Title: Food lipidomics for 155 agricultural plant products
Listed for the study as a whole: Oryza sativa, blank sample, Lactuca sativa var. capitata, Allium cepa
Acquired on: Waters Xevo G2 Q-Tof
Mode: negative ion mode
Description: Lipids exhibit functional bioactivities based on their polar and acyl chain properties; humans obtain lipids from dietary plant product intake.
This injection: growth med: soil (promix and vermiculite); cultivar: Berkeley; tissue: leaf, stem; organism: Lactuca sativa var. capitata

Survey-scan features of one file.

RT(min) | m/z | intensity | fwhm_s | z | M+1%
12.83 | 169.8738 | 1.6e2 | 3 | - | -
12.83 | 698.4853 | 3.6e2 | 2 | - | -
12.84 | 691.4453 | 4.4e2 | 3 | - | -
12.84 | 121.0432 | 2.2e2 | 3 | - | -
12.84 | 146.9668 | 2.7e2 | 4 | - | -
12.85 | 819.5289 | 3.0e2 | 1 | - | -
12.85 | 142.8832 | 2.2e2 | 2 | - | -
12.85 | 130.9652 | 1.8e2 | 2 | - | -
12.85 | 189.8593 | 1.5e2 | 3 | - | -
12.87 | 669.4509 | 6.6e2 | 3 | - | -
12.87 | 793.4141 | 2.5e2 | 3 | - | -
12.88 | 162.8403 | 4.7e2 | 4 | - | -
12.88 | 180.9178 | 3.6e2 | 3 | - | -
12.88 | 182.8383 | 1.9e2 | 4 | - | -
12.88 | 144.8795 | 3.4e2 | 1 | - | -
12.88 | 221.8447 | 2.0e2 | 1 | - | -
12.90 | 106.0411 | 2.6e2 | 1 | - | -
12.90 | 134.8635 | 1.7e2 | 3 | - | -
12.90 | 180.9250 | 3.3e2 | 1 | - | -
12.91 | 324.7160 | 2.0e2 | 2 | - | -
12.91 | 146.9643 | 3.5e2 | 3 | - | -
12.92 | 188.9697 | 1.6e2 | 6 | - | -
12.93 | 670.4507 | 3.1e2 | 1 | - | -
12.93 | 160.8422 | 6.3e2 | 5 | - | -
12.94 | 321.9052 | 3.2e2 | 2 | - | -
12.94 | 134.8684 | 1.9e2 | 2 | - | -
12.95 | 691.4398 | 4.6e2 | 2 | - | -
12.95 | 221.8491 | 1.8e2 | 2 | - | -
12.95 | 434.8795 | 1.7e2 | 2 | - | -
12.96 | 130.9671 | 2.5e2 | 6 | - | -
12.97 | 142.8860 | 1.8e2 | 3 | - | -
12.97 | 127.0523 | 1.8e2 | 4 | - | -
12.97 | 304.9137 | 4.1e2 | 5 | - | -
12.97 | 320.7163 | 3.6e2 | 3 | - | -
12.97 | 132.8687 | 1.6e2 | 2 | - | -
12.98 | 162.8393 | 5.7e2 | 3 | - | -
12.98 | 322.7178 | 4.2e2 | 9 | - | -
12.98 | 189.0066 | 2.4e2 | 4 | - | -
12.99 | 697.4897 | 2.4e2 | 2 | - | -
13.00 | 669.4465 | 5.9e2 | 3 | - | -
13.00 | 189.8570 | 1.7e2 | 3 | - | -
13.01 | 130.9668 | 5.1e2 | 1 | - | -
13.01 | 106.0420 | 1.6e2 | 6 | - | -
13.01 | 696.4693 | 4.8e2 | 3 | - | -
13.01 | 318.9328 | 2.1e2 | 2 | - | -
13.02 | 142.8830 | 2.0e2 | 5 | - | -
13.02 | 691.4386 | 3.0e2 | 1 | - | -
13.02 | 180.9240 | 5.4e2 | 5 | - | -
13.02 | 188.9692 | 2.4e2 | 2 | - | -
13.02 | 146.9390 | 1.7e2 | 3 | - | -
13.03 | 671.4686 | 6.4e2 | 3 | - | -
13.03 | 187.8602 | 4.1e2 | 4 | - | -
13.03 | 693.4546 | 3.9e2 | 4 | - | -
13.04 | 160.8401 | 3.7e2 | 3 | - | -
13.04 | 146.9595 | 3.0e2 | 2 | - | -
13.05 | 696.4742 | 4.0e2 | 2 | - | -
13.05 | 184.9126 | 3.4e2 | 2 | - | -
13.05 | 324.7141 | 2.3e2 | 4 | - | -
13.06 | 162.8322 | 3.9e2 | 1 | - | -
13.06 | 130.9657 | 3.2e2 | 2 | - | -
13.06 | 180.9207 | 5.2e2 | 3 | - | -
13.06 | 318.9254 | 1.6e2 | 2 | - | -
13.07 | 182.9208 | 4.7e2 | 5 | - | -
13.07 | 144.8825 | 2.4e2 | 3 | - | -
13.07 | 226.8960 | 1.7e2 | 2 | - | -
13.07 | 132.8645 | 3.8e2 | 2 | - | -
13.07 | 146.9592 | 3.7e2 | 2 | - | -
13.07 | 180.8966 | 1.6e2 | 2 | - | -
13.08 | 695.4734 | 3.4e2 | 3 | 1 | 64
13.08 | 146.9465 | 2.0e2 | 2 | - | -
13.08 | 126.8788 | 1.5e2 | 2 | - | -
13.09 | 162.8386 | 2.8e2 | 3 | - | -
13.09 | 180.9255 | 5.8e2 | 3 | - | -
13.09 | 162.8424 | 4.0e2 | 5 | - | -
13.10 | 174.9576 | 6.4e2 | 2 | - | -
13.10 | 123.0507 | 3.9e2 | 2 | - | -
13.10 | 189.8601 | 2.3e2 | 2 | - | -
13.10 | 102.9476 | 1.8e2 | 3 | - | -
13.11 | 276.7401 | 1.8e2 | 2 | - | -
13.11 | 210.9451 | 1.9e2 | 1 | - | -
13.12 | 696.4628 | 3.1e2 | 2 | - | -
13.12 | 695.4641 | 2.4e2 | 2 | - | -
13.12 | 672.4581 | 1.9e2 | 2 | - | -
13.13 | 322.7121 | 2.3e2 | 2 | - | -
13.15 | 160.8417 | 3.8e2 | 1 | - | -
13.15 | 324.7133 | 1.6e2 | 3 | - | -
13.15 | 251.9991 | 1.6e2 | 2 | - | -
13.15 | 136.0541 | 1.5e2 | 4 | - | -
13.15 | 178.9719 | 1.9e2 | 2 | - | -
13.15 | 146.9672 | 2.1e2 | 3 | - | -
13.15 | 694.4451 | 1.8e2 | 3 | - | -
13.17 | 322.7165 | 3.4e2 | 2 | - | -
13.17 | 184.9210 | 2.8e2 | 2 | - | -
13.17 | 141.8716 | 1.7e2 | 1 | - | -
13.18 | 210.8997 | 2.9e2 | 1 | - | -
13.18 | 142.8845 | 2.3e2 | 2 | - | -
13.19 | 162.8387 | 4.0e2 | 3 | - | -
13.19 | 106.0393 | 3.9e2 | 1 | - | -
13.19 | 144.8825 | 3.3e2 | 1 | - | -
13.19 | 304.9147 | 2.6e2 | 3 | - | -
13.19 | 187.8621 | 2.6e2 | 2 | - | -
13.19 | 672.4600 | 2.1e2 | 3 | - | -
13.19 | 160.8450 | 1.6e2 | 2 | - | -
13.19 | 320.7150 | 3.5e2 | 4 | - | -
13.19 | 228.9772 | 2.9e2 | 2 | - | -
13.19 | 102.9485 | 2.7e2 | 2 | - | -
13.20 | 109.0387 | 4.5e2 | 3 | - | -
13.20 | 184.9150 | 3.1e2 | 3 | - | -
13.20 | 671.4593 | 5.2e2 | 3 | - | -
13.20 | 160.8399 | 3.3e2 | 2 | - | -
13.20 | 206.9706 | 2.8e2 | 1 | - | -
13.20 | 146.9616 | 2.1e2 | 3 | - | -
13.21 | 322.7158 | 3.6e2 | 4 | - | -
13.21 | 669.4508 | 2.8e2 | 1 | - | -
13.22 | 123.0562 | 2.1e2 | 2 | - | -
13.23 | 160.8456 | 2.2e2 | 2 | - | -
13.23 | 232.7599 | 2.1e2 | 2 | - | -
13.23 | 341.0442 | 1.6e2 | 2 | - | -
13.24 | 234.7569 | 2.9e2 | 2 | - | -
13.24 | 276.7416 | 2.4e2 | 3 | - | -
13.24 | 693.4549 | 2.1e2 | 2 | - | -
13.25 | 228.9807 | 5.2e2 | 3 | - | -
13.25 | 203.9361 | 3.0e2 | 1 | - | -
13.25 | 146.9341 | 2.5e2 | 3 | - | -
13.26 | 695.4718 | 3.4e2 | 4 | - | -
13.26 | 206.9745 | 2.2e2 | 3 | - | -
13.26 | 210.8967 | 1.8e2 | 2 | - | -
13.26 | 123.0562 | 2.0e2 | 2 | - | -
13.26 | 124.0542 | 1.8e2 | 1 | - | -
13.27 | 160.8490 | 2.4e2 | 2 | - | -
13.27 | 134.0366 | 1.5e2 | 1 | - | -
13.29 | 168.8985 | 2.6e2 | 3 | - | -
13.31 | 144.8828 | 2.9e2 | 2 | - | -
13.31 | 225.7969 | 2.9e2 | 2 | - | -
13.31 | 168.9052 | 2.0e2 | 4 | - | -
13.31 | 276.7432 | 4.7e2 | 1 | - | -
13.32 | 162.8391 | 2.9e2 | 3 | - | -
13.32 | 234.7598 | 3.4e2 | 4 | - | -
13.33 | 212.8989 | 1.7e2 | 2 | - | -
13.33 | 671.4612 | 3.0e2 | 3 | 1 | 44
13.33 | 106.0420 | 2.5e2 | 1 | - | -
13.34 | 134.0339 | 2.4e2 | 2 | - | -
13.34 | 280.7284 | 1.9e2 | 2 | - | -
13.34 | 320.7156 | 2.7e2 | 3 | - | -
13.34 | 236.7610 | 2.0e2 | 1 | - | -
13.34 | 171.9609 | 1.9e2 | 2 | - | -
13.36 | 178.8450 | 6.3e2 | 2 | - | -
13.36 | 203.9417 | 3.0e2 | 2 | - | -
13.36 | 180.8368 | 2.9e2 | 4 | - | -
13.36 | 276.7397 | 3.2e2 | 2 | - | -
13.36 | 228.9823 | 3.1e2 | 3 | - | -
13.36 | 234.7634 | 2.7e2 | 2 | - | -
13.36 | 178.9755 | 2.6e2 | 1 | - | -
13.36 | 210.9465 | 4.8e2 | 1 | - | -
13.36 | 109.0368 | 4.7e2 | 2 | - | -
13.36 | 123.9031 | 2.5e2 | 1 | - | -
13.37 | 176.8416 | 5.3e2 | 3 | - | -
13.37 | 206.9732 | 2.4e2 | 2 | - | -
13.37 | 123.0523 | 1.8e2 | 3 | - | -
13.38 | 230.7673 | 3.0e2 | 2 | - | -
13.38 | 184.9155 | 2.6e2 | 2 | - | -
13.39 | 178.9788 | 2.4e2 | 2 | - | -
13.39 | 251.9958 | 1.8e2 | 1 | - | -
13.39 | 280.8171 | 2.2e2 | 3 | - | -
13.39 | 139.8953 | 2.1e2 | 1 | - | -
13.39 | 181.9273 | 1.8e2 | 1 | - | -
13.40 | 144.8789 | 1.7e2 | 2 | - | -
13.40 | 109.0406 | 6.2e2 | 15 | - | -
13.41 | 171.9506 | 2.3e2 | 2 | - | -
13.41 | 232.7640 | 6.4e2 | 5 | - | -
13.41 | 234.7596 | 4.7e2 | 3 | - | -
13.41 | 176.8439 | 4.4e2 | 3 | - | -
13.41 | 187.8627 | 2.7e2 | 1 | - | -
13.41 | 278.7412 | 2.4e2 | 3 | - | -
13.41 | 205.9381 | 2.3e2 | 1 | - | -
13.41 | 136.8594 | 4.2e2 | 2 | - | -
13.42 | 144.8843 | 4.8e2 | 1 | - | -
13.42 | 184.9193 | 4.1e2 | 5 | - | -
13.42 | 142.8804 | 2.2e2 | 2 | - | -
13.42 | 210.9538 | 3.9e2 | 1 | - | -
13.42 | 160.8376 | 2.1e2 | 2 | - | -
13.42 | 695.4574 | 1.8e2 | 2 | - | -
13.43 | 278.8247 | 1.6e2 | 2 | - | -
13.44 | 139.8963 | 1.9e2 | 1 | - | -
13.44 | 203.9409 | 3.1e2 | 3 | - | -
13.45 | 280.8205 | 2.4e2 | 4 | - | -
13.45 | 276.7396 | 3.2e2 | 2 | - | -
13.45 | 102.9478 | 2.0e2 | 3 | - | -
13.46 | 223.7972 | 1.8e2 | 2 | - | -
13.46 | 168.9015 | 5.0e2 | 1 | - | -
13.46 | 280.8149 | 4.7e2 | 1 | - | -
13.46 | 232.7625 | 4.3e2 | 3 | - | -
13.46 | 234.7630 | 4.8e2 | 6 | - | -
13.46 | 136.8635 | 3.7e2 | 5 | - | -
13.46 | 695.4709 | 2.1e2 | 2 | - | -
13.46 | 123.9013 | 2.0e2 | 2 | - | -
13.46 | 214.9630 | 1.8e2 | 2 | - | -
13.47 | 187.8572 | 2.3e2 | 4 | - | -
13.47 | 251.9922 | 1.9e2 | 4 | - | -
13.48 | 180.8405 | 3.8e2 | 4 | - | -
13.48 | 696.4521 | 2.7e2 | 1 | - | -
13.48 | 341.0501 | 2.2e2 | 1 | - | -
13.48 | 160.8431 | 1.9e2 | 5 | - | -
13.48 | 184.9223 | 4.1e2 | 1 | - | -
13.48 | 671.4701 | 1.5e2 | 4 | - | -
13.49 | 232.7656 | 4.3e2 | 3 | - | -
13.49 | 136.8603 | 3.0e2 | 2 | - | -
13.49 | 230.7658 | 2.7e2 | 2 | - | -
13.49 | 236.7623 | 1.7e2 | 3 | - | -
13.51 | 176.8431 | 5.8e2 | 4 | - | -
13.51 | 178.9719 | 3.7e2 | 2 | - | -
13.51 | 109.0424 | 4.4e2 | 4 | - | -
13.51 | 168.9037 | 2.8e2 | 2 | - | -
13.51 | 130.9635 | 1.6e2 | 3 | - | -
13.51 | 232.7702 | 3.8e2 | 2 | - | -
13.51 | 144.8805 | 3.4e2 | 1 | - | -
13.51 | 280.8227 | 2.2e2 | 3 | - | -
13.52 | 184.9154 | 2.9e2 | 1 | - | -
13.52 | 174.9554 | 2.6e2 | 2 | - | -
13.52 | 695.4558 | 1.7e2 | 2 | - | -
13.52 | 282.8176 | 1.6e2 | 2 | - | -
13.52 | 162.8407 | 3.4e2 | 2 | - | -
13.53 | 210.9519 | 4.4e2 | 3 | - | -
13.53 | 187.8615 | 3.0e2 | 4 | - | -
13.54 | 137.0094 | 2.2e2 | 1 | - | -
13.55 | 106.0421 | 4.1e2 | 3 | - | -
13.55 | 189.8596 | 1.6e2 | 5 | - | -
13.55 | 160.8463 | 2.4e2 | 3 | - | -
13.55 | 251.9969 | 2.1e2 | 2 | - | -
13.56 | 178.9778 | 3.1e2 | 3 | - | -
13.57 | 210.9469 | 5.1e2 | 3 | - | -
13.57 | 160.8406 | 4.0e2 | 2 | - | -
13.58 | 162.8388 | 1.5e2 | 4 | - | -
13.59 | 228.9816 | 3.0e2 | 3 | - | -
13.61 | 168.9059 | 3.0e2 | 3 | - | -
13.61 | 276.7364 | 2.4e2 | 2 | - | -
13.61 | 123.0574 | 1.5e2 | 2 | - | -
13.61 | 203.9423 | 2.9e2 | 2 | - | -
13.62 | 136.8627 | 3.5e2 | 7 | - | -
13.62 | 341.0534 | 2.0e2 | 2 | - | -
13.62 | 210.9443 | 4.6e2 | 2 | - | -
13.62 | 204.9504 | 1.9e2 | 2 | - | -
13.62 | 256.9534 | 1.9e2 | 2 | - | -
13.64 | 232.7621 | 3.7e2 | 1 | - | -
13.64 | 278.7409 | 2.0e2 | 4 | - | -
13.64 | 221.8071 | 1.8e2 | 2 | - | -
13.64 | 174.9541 | 1.5e2 | 1 | - | -
13.64 | 190.9271 | 1.9e2 | 1 | - | -
13.65 | 212.8914 | 2.5e2 | 3 | - | -
13.66 | 144.8767 | 2.5e2 | 2 | - | -
13.66 | 139.8983 | 1.8e2 | 2 | - | -
13.66 | 109.0397 | 6.3e2 | 6 | - | -
13.66 | 228.9803 | 3.0e2 | 4 | - | -
13.67 | 166.9087 | 2.6e2 | 3 | - | -
13.67 | 162.8335 | 2.1e2 | 2 | - | -
13.68 | 210.9517 | 4.0e2 | 4 | - | -
13.68 | 341.0489 | 3.8e2 | 1 | - | -
13.68 | 693.4490 | 2.4e2 | 1 | - | -
13.68 | 214.9558 | 1.6e2 | 2 | - | -
13.68 | 234.7634 | 2.9e2 | 2 | - | -
13.68 | 146.9644 | 1.7e2 | 2 | - | -
13.70 | 230.7669 | 2.4e2 | 5 | - | -
13.70 | 278.7311 | 3.9e2 | 1 | - | -
13.70 | 256.9521 | 3.3e2 | 2 | - | -
13.70 | 280.8170 | 1.6e2 | 4 | - | -
13.71 | 278.7372 | 3.8e2 | 2 | - | -
13.71 | 174.9512 | 1.8e2 | 2 | - | -
13.71 | 178.9744 | 3.1e2 | 2 | - | -
13.72 | 187.8562 | 1.5e2 | 1 | - | -
13.72 | 184.9180 | 3.3e2 | 1 | - | -
13.72 | 230.9717 | 1.8e2 | 1 | - | -
13.73 | 234.7643 | 3.2e2 | 3 | - | -
13.73 | 166.9046 | 2.2e2 | 1 | - | -
13.74 | 189.8570 | 5.7e2 | 2 | - | -
13.74 | 136.8618 | 3.2e2 | 5 | - | -
13.74 | 180.8356 | 3.7e2 | 3 | - | -
13.74 | 137.0061 | 2.7e2 | 1 | - | -
13.75 | 210.9477 | 4.5e2 | 2 | - | -
13.75 | 106.0402 | 2.5e2 | 1 | - | -
13.75 | 144.8812 | 2.1e2 | 3 | - | -
13.76 | 253.9907 | 2.3e2 | 1 | - | -
13.76 | 166.9036 | 2.1e2 | 2 | - | -
13.77 | 234.7606 | 3.1e2 | 3 | - | -
13.77 | 232.7651 | 3.1e2 | 2 | - | -
13.77 | 205.9403 | 2.0e2 | 2 | - | -
13.78 | 168.9064 | 2.8e2 | 2 | - | -
13.78 | 162.8373 | 2.5e2 | 4 | - | -
13.78 | 230.7632 | 2.6e2 | 1 | - | -
13.78 | 166.9093 | 2.6e2 | 4 | - | -
13.79 | 252.9889 | 1.9e2 | 2 | - | -
13.80 | 137.0336 | 2.0e2 | 1 | - | -
13.80 | 123.0601 | 1.7e2 | 2 | - | -
13.80 | 184.9446 | 3.1e2 | 2 | - | -
13.80 | 276.7408 | 2.5e2 | 5 | - | -
13.80 | 107.0253 | 1.8e2 | 3 | - | -
13.80 | 180.8389 | 5.2e2 | 4 | - | -
13.80 | 123.9038 | 1.9e2 | 2 | - | -
13.81 | 228.9748 | 2.0e2 | 3 | - | -
13.81 | 278.7398 | 3.0e2 | 5 | - | -
13.81 | 187.8611 | 2.4e2 | 2 | - | -
13.81 | 162.8415 | 2.2e2 | 2 | - | -
13.82 | 206.9743 | 3.4e2 | 2 | - | -
13.82 | 106.0429 | 2.2e2 | 1 | - | -
13.83 | 160.8380 | 2.7e2 | 2 | - | -
13.83 | 136.8651 | 2.6e2 | 2 | - | -
13.83 | 166.9058 | 2.5e2 | 2 | - | -
13.83 | 141.8669 | 2.4e2 | 4 | - | -
13.83 | 132.8642 | 5.0e2 | 2 | - | -
13.83 | 146.9625 | 1.8e2 | 2 | - | -
13.83 | 174.9568 | 2.6e2 | 2 | - | -
13.83 | 219.8430 | 1.8e2 | 2 | - | -
13.83 | 164.8393 | 1.5e2 | 1 | - | -
13.84 | 210.9479 | 6.6e2 | 3 | - | -
13.84 | 669.4329 | 2.2e2 | 2 | - | -
13.84 | 178.9780 | 3.8e2 | 3 | - | -
13.84 | 322.7142 | 2.5e2 | 2 | - | -
13.85 | 162.8376 | 1.6e2 | 3 | - | -
13.86 | 106.0383 | 3.0e2 | 1 | - | -
13.86 | 144.8833 | 2.4e2 | 3 | - | -
13.87 | 184.9154 | 2.4e2 | 3 | - | -
13.87 | 180.8400 | 5.0e2 | 6 | - | -
13.87 | 228.9819 | 4.9e2 | 2 | - | -
13.87 | 102.9511 | 2.1e2 | 4 | - | -
13.88 | 125.8990 | 1.5e2 | 3 | - | -
13.88 | 260.9265 | 3.1e2 | 2 | - | -
13.88 | 230.9745 | 2.7e2 | 2 | - | -
13.88 | 187.8583 | 2.4e2 | 3 | - | -
13.88 | 695.4533 | 2.0e2 | 2 | - | -
13.88 | 203.9408 | 2.2e2 | 5 | - | -
13.89 | 109.0396 | 5.3e2 | 5 | - | -
13.89 | 274.7406 | 1.6e2 | 3 | - | -
13.89 | 107.0235 | 1.6e2 | 1 | - | -
13.89 | 234.7641 | 2.5e2 | 1 | - | -
13.90 | 322.7139 | 2.5e2 | 3 | - | -
13.90 | 168.9089 | 2.8e2 | 2 | - | -
13.90 | 106.0393 | 2.4e2 | 3 | - | -
13.90 | 256.9594 | 1.5e2 | 3 | - | -
13.91 | 162.8391 | 3.9e2 | 2 | - | -
13.91 | 219.8436 | 1.6e2 | 3 | - | -
13.91 | 214.8749 | 2.3e2 | 1 | - | -
13.92 | 205.9404 | 2.8e2 | 2 | - | -
13.92 | 278.7433 | 1.7e2 | 1 | - | -
13.92 | 162.9838 | 1.7e2 | 1 | - | -
13.92 | 341.0514 | 1.7e2 | 1 | - | -
13.93 | 234.7593 | 4.6e2 | 1 | - | -
13.93 | 320.7200 | 1.8e2 | 3 | - | -
13.95 | 168.9028 | 2.6e2 | 1 | - | -
13.95 | 178.9786 | 2.4e2 | 5 | - | -
13.95 | 107.0250 | 1.5e2 | 1 | - | -
13.95 | 176.8446 | 6.5e2 | 5 | - | -
13.95 | 260.9301 | 1.6e2 | 1 | - | -
13.95 | 160.8392 | 3.4e2 | 2 | - | -
13.96 | 178.9742 | 2.5e2 | 2 | - | -
13.96 | 320.7132 | 1.9e2 | 1 | - | -
13.96 | 168.9076 | 1.8e2 | 2 | - | -
13.97 | 142.8809 | 2.9e2 | 3 | - | -
13.97 | 144.8798 | 2.0e2 | 5 | - | -
13.97 | 187.8570 | 3.2e2 | 3 | - | -
13.97 | 123.0572 | 2.4e2 | 1 | - | -
13.97 | 137.0104 | 2.2e2 | 6 | - | -
13.97 | 203.9384 | 2.2e2 | 2 | - | -
13.97 | 230.7678 | 1.9e2 | 2 | - | -
13.97 | 141.8680 | 1.5e2 | 3 | - | -
13.98 | 180.8380 | 4.5e2 | 6 | - | -
13.98 | 232.7635 | 2.5e2 | 3 | - | -
13.98 | 256.9546 | 2.0e2 | 3 | - | -
13.98 | 168.8819 | 2.6e2 | 1 | - | -
13.98 | 182.8361 | 1.6e2 | 2 | - | -
13.99 | 143.8634 | 1.5e2 | 1 | - | -
14.01 | 136.8621 | 3.4e2 | 5 | - | -
14.01 | 166.9086 | 2.1e2 | 3 | - | -
14.01 | 162.8372 | 4.3e2 | 1 | - | -
14.02 | 106.0389 | 3.0e2 | 2 | - | -
14.02 | 146.9389 | 1.6e2 | 3 | - | -
14.02 | 102.9516 | 2.0e2 | 3 | - | -
14.03 | 160.8417 | 4.3e2 | 3 | - | -
14.03 | 178.9772 | 2.4e2 | 4 | - | -
14.03 | 166.9143 | 2.2e2 | 4 | - | -
14.03 | 322.7136 | 1.9e2 | 4 | - | -
14.04 | 182.9548 | 3.3e2 | 2 | - | -
14.04 | 234.7604 | 1.9e2 | 1 | - | -
14.04 | 341.0471 | 2.8e2 | 2 | - | -
14.05 | 136.8626 | 3.5e2 | 5 | - | -
14.06 | 184.9514 | 2.3e2 | 1 | - | -
14.06 | 162.8419 | 2.1e2 | 3 | - | -
14.06 | 256.9533 | 3.0e2 | 1 | - | -
14.07 | 168.8862 | 2.6e2 | 2 | - | -
14.07 | 189.8591 | 2.3e2 | 4 | - | -
14.07 | 341.0516 | 1.7e2 | 1 | - | -
14.07 | 219.8506 | 1.6e2 | 2 | - | -
14.07 | 146.9611 | 1.6e2 | 1 | - | -
14.08 | 162.8377 | 3.4e2 | 3 | - | -
14.08 | 146.9380 | 2.2e2 | 2 | - | -
14.09 | 144.8812 | 3.6e2 | 1 | - | -
14.09 | 160.8406 | 2.6e2 | 3 | - | -
14.09 | 278.7398 | 2.7e2 | 5 | - | -
14.09 | 184.9156 | 2.6e2 | 1 | - | -
14.09 | 205.9347 | 1.8e2 | 2 | - | -
14.09 | 214.8802 | 1.7e2 | 1 | - | -
14.09 | 228.9725 | 1.8e2 | 2 | - | -
